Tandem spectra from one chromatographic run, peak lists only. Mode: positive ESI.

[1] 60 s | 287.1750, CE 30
strong (>30%): 287.1738 258.9653 240.9549
medium (5-30%): 276.9760 259.9646 241.9548 119.0865
weak (<5%): 240.1553 232.9243 135.0802

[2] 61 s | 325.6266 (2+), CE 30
strong (>30%): 371.1512 303.1285 263.1454 186.0804 176.0912 74.0606
medium (5-30%): 179.5889 173.0723 98.0606 70.7057

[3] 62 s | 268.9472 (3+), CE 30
strong (>30%): 258.9649 136.0621
medium (5-30%): 259.9645 254.9303 240.9548 137.0658 97.1013 83.0860 69.0705 57.0708

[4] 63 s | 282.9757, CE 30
strong (>30%): 214.1416 168.1479
medium (5-30%): 216.1381 215.1410
weak (<5%): 169.1515 95.0862 70.9352

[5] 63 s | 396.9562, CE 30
strong (>30%): 214.1416
medium (5-30%): 301.0767 268.9612 216.1383 215.1407 168.1479 90.9776 82.9455
weak (<5%): 269.9597 80.9489

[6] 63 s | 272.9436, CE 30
strong (>30%): 90.9776
weak (<5%): 204.9577

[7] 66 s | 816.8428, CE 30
strong (>30%): 272.9458 226.9525 158.9635 90.9769
medium (5-30%): 340.9322 273.9453
weak (<5%): 408.9191 227.9546 204.9585 106.9516

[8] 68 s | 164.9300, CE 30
strong (>30%): 164.9298
medium (5-30%): 62.9827

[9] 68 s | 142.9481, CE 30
strong (>30%): 142.9485 124.9387
medium (5-30%): 80.6129 72.5207 64.3607 54.7411

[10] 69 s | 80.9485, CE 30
strong (>30%): 80.9489
weak (<5%): 74.7112 71.1249 61.9548

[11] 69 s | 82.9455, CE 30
strong (>30%): 82.9455
weak (<5%): 71.2359 67.5279 52.9088

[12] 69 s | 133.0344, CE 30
strong (>30%): 122.2479 107.0406 97.7317 71.3638 70.1229 69.2282 60.3063 56.6734 55.6736 53.1961

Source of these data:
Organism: Homo sapiens
MS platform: Agilent 6545 QTOF
Strain: MDA-MB-231
Genotype: control (empty vector)
Extract: 80% methanol
Material: breast cancer cells
Sample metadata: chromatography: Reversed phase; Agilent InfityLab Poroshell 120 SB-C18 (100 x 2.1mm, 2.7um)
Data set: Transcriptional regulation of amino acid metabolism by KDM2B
